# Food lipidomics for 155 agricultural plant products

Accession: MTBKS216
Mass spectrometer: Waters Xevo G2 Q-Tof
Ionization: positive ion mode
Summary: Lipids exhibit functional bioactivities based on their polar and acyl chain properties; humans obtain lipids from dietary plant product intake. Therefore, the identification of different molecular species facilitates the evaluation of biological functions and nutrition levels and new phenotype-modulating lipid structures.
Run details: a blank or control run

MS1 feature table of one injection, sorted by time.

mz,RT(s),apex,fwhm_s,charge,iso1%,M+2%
155.975,136,3.6e2,10,-,-,-
139.048,136,1.6e2,5,-,-,-
190.962,138,2.4e2,4,-,-,-
300.293,139,5.3e2,4,-,-,-
171.148,139,4.5e2,6,-,-,-
258.116,139,3.2e2,4,-,-,-
287.224,139,1.6e2,5,-,-,-
313.278,139,2.6e2,3,-,-,-
182.991,139,3.5e2,4,-,-,-
171.154,140,2.4e2,6,-,-,-
301.208,140,1.6e2,3,-,-,-
391.282,140,3.7e2,6,-,-,-
129.100,140,2.4e2,3,-,-,-
144.988,141,2.7e2,2,-,-,-
279.099,141,1.6e2,6,-,-,-
279.156,141,3.1e2,2,-,-,-
253.183,141,2.2e2,2,-,-,-
129.106,141,2.0e2,2,-,-,-
297.272,141,1.2e2,2,-,-,-
182.986,142,3.1e2,3,-,-,-
305.250,142,1.7e2,2,-,-,-
239.165,142,2.3e2,3,-,-,-
171.104,142,1.4e2,3,-,-,-
496.418,142,1.2e2,7,-,-,-
257.265,142,2.7e2,2,-,-,-
581.405,142,3.8e2,3,-,-,-
313.274,143,1.7e2,3,-,-,-
581.393,143,4.2e2,2,-,-,-
149.016,143,2.2e2,3,-,-,-
144.987,143,4.5e2,1,-,-,-
146.981,143,2.3e2,3,-,-,-
197.006,144,3.6e2,2,-,-,-
580.369,144,4.7e2,2,-,-,-
391.289,144,3.0e2,4,-,-,-
139.052,144,1.9e2,3,-,-,-
172.959,144,1.7e2,2,-,-,-
285.221,145,3.7e2,4,-,-,-
158.153,145,1.7e2,3,-,-,-
182.985,145,2.7e2,4,-,-,-
149.022,145,2.4e2,2,-,-,-
199.175,145,2.2e2,3,-,-,-
714.504,145,1.6e2,3,-,-,-
156.114,146,2.6e2,2,-,-,-
131.106,146,1.9e2,1,-,-,-
171.155,146,3.5e2,1,-,-,-
217.108,146,2.4e2,1,-,-,-
372.091,146,2.8e2,2,-,-,-
392.286,146,1.8e2,3,-,-,-
219.176,146,1.6e2,3,-,-,-
690.528,147,1.7e2,3,-,-,-
354.344,147,1.5e2,3,-,-,-
279.157,147,1.3e2,2,-,-,-
207.160,147,5.3e2,2,-,-,-
371.103,147,3.5e2,2,-,-,-
129.101,147,1.7e2,5,-,-,-
149.028,148,3.1e2,3,-,-,-
155.971,148,3.0e2,2,-,-,-
347.310,148,1.8e2,3,-,-,-
197.000,148,5.1e2,6,-,-,-
265.249,148,1.2e2,3,-,-,-
195.139,149,2.1e2,1,-,-,-
216.031,149,1.2e2,1,-,-,-
275.265,149,1.9e2,2,-,-,-
690.513,149,4.4e2,2,-,-,-
391.291,149,3.1e2,4,-,-,-
342.262,149,1.7e2,3,-,-,-
156.115,150,1.5e2,2,-,-,-
391.286,150,4.5e2,4,-,-,-
336.322,150,2.1e2,2,-,-,-
283.263,150,2.1e2,2,-,-,-
139.048,150,1.5e2,3,-,-,-
144.984,150,3.6e2,2,-,-,-
199.166,150,2.9e2,5,-,-,-
209.080,150,1.5e2,2,-,-,-
567.395,151,4.6e2,2,-,-,-
149.025,151,4.0e2,1,-,-,-
183.099,151,1.2e2,3,-,-,-
182.988,151,2.8e2,3,-,-,-
251.177,151,1.3e2,2,-,-,-
155.977,152,2.7e2,4,-,-,-
171.149,152,2.9e2,2,-,-,-
197.002,153,3.6e2,2,-,-,-
182.984,153,3.1e2,3,-,-,-
139.124,153,2.2e2,2,-,-,-
149.029,153,5.1e2,2,-,-,-
283.279,153,2.1e2,2,-,-,-
129.099,154,1.8e2,3,-,-,-
391.284,154,4.5e2,3,-,-,-
594.416,154,2.9e2,2,-,-,-
146.981,154,1.9e2,4,-,-,-
265.140,154,1.8e2,2,-,-,-
371.103,154,3.8e2,7,-,-,-
149.022,155,2.9e2,4,-,-,-
144.981,155,2.6e2,3,-,-,-
567.401,155,3.9e2,1,-,-,-
182.980,155,3.6e2,2,-,-,-
172.958,155,1.4e2,4,-,-,-
182.990,155,4.2e2,2,-,-,-
594.405,155,1.9e2,2,-,-,-
301.216,155,1.7e2,2,-,-,-
391.296,156,3.0e2,2,-,-,-
129.105,156,1.7e2,2,-,-,-
326.371,156,1.6e2,2,-,-,-
207.163,156,2.4e2,1,-,-,-
255.236,156,1.8e2,2,-,-,-
170.121,157,5.2e2,2,-,-,-
144.986,157,2.4e2,3,-,-,-
331.282,157,1.4e2,2,-,-,-
167.034,157,2.4e2,4,-,-,-
318.137,157,2.0e2,3,-,-,-
690.503,158,2.2e2,2,-,-,-
199.132,158,1.7e2,3,-,-,-
146.980,158,3.0e2,2,-,-,-
171.144,158,2.9e2,3,-,-,-
279.165,158,2.3e2,2,-,-,-
284.293,158,1.7e2,2,-,-,-
198.154,159,1.9e2,3,-,-,-
237.182,159,1.9e2,1,-,-,-
228.201,159,1.2e2,1,-,-,-
329.322,160,5.3e2,2,-,-,-
239.152,160,1.4e2,2,-,-,-
195.122,160,1.3e2,3,-,-,-
171.151,160,3.0e2,3,-,-,-
567.388,160,4.0e2,3,-,-,-
144.981,160,3.4e2,4,-,-,-
171.134,160,3.3e2,2,-,-,-
256.229,160,1.3e2,3,-,-,-
300.288,161,3.0e2,3,-,-,-
182.988,161,3.7e2,2,-,-,-
155.973,161,3.5e2,3,-,-,-
244.194,161,2.3e2,2,-,-,-
445.413,161,1.8e2,2,-,-,-
270.254,161,1.8e2,1,-,-,-
197.014,161,1.3e2,2,-,-,-
284.290,162,1.8e2,2,-,-,-
175.147,162,5.5e2,3,-,-,-
226.182,162,3.9e2,2,-,-,-
210.186,162,2.7e2,2,-,-,-
173.134,162,3.2e2,4,-,-,-
219.174,162,1.6e2,4,-,-,-
271.222,162,3.9e2,2,-,-,-
209.155,162,2.9e2,3,-,-,-
714.507,162,1.9e2,3,-,-,-
141.092,162,1.8e2,1,-,-,-
197.000,163,3.7e2,2,-,-,-
139.046,163,3.1e2,1,-,-,-
199.166,163,2.4e2,2,-,-,-
392.292,163,1.8e2,1,-,-,-
329.323,163,4.4e2,2,-,-,-
169.130,163,1.6e2,2,-,-,-
194.116,163,1.5e2,1,-,-,-
118.088,163,1.4e2,3,-,-,-
284.295,163,2.9e2,4,-,-,-
283.263,163,1.5e2,2,-,-,-
144.987,164,2.8e2,2,-,-,-
198.184,164,2.5e2,1,-,-,-
181.159,164,1.3e2,3,-,-,-
327.082,164,3.0e2,2,-,-,-
343.288,164,2.2e2,2,-,-,-
141.962,164,2.2e2,3,-,-,-
172.958,164,1.3e2,2,-,-,-
369.352,164,2.9e2,1,-,-,-
391.284,164,2.8e2,2,-,-,-
144.982,164,1.4e2,1,-,-,-
129.101,165,3.0e2,4,-,-,-
182.991,165,1.8e2,1,-,-,-
118.084,165,1.2e2,3,-,-,-
338.343,165,3.8e2,2,-,-,-
155.971,165,2.8e2,2,-,-,-
714.512,166,2.0e2,2,-,-,-
329.329,166,2.5e2,2,-,-,-
144.984,166,2.2e2,3,-,-,-
371.096,166,1.3e2,5,-,-,-
149.022,166,5.0e2,2,-,-,-
690.502,167,1.6e2,2,-,-,-
567.398,167,3.5e2,2,-,-,-
209.083,167,1.7e2,2,-,-,-
343.285,167,2.4e2,2,-,-,-
219.172,168,1.6e2,3,-,-,-
149.026,168,2.8e2,3,-,-,-
144.979,168,2.5e2,5,-,-,-
169.088,168,1.6e2,4,-,-,-
207.157,169,3.7e2,2,-,-,-
198.094,169,1.5e2,2,-,-,-
171.144,169,5.2e2,3,-,-,-
242.213,170,2.6e2,2,-,-,-
391.289,170,5.2e2,2,-,-,-
445.385,170,4.4e2,3,-,-,-
173.133,170,3.3e2,2,-,-,-
163.138,170,2.3e2,1,-,-,-
688.488,170,2.2e2,2,-,-,-
169.085,170,2.0e2,2,-,-,-
183.101,170,1.6e2,3,-,-,-
271.231,170,3.9e2,2,-,-,-
163.150,170,3.7e2,3,-,-,-
173.135,170,3.6e2,3,-,-,-
417.364,170,3.5e2,1,-,-,-
226.177,170,3.4e2,1,-,-,-
444.365,170,3.5e2,2,-,-,-
271.282,171,2.0e2,1,-,-,-
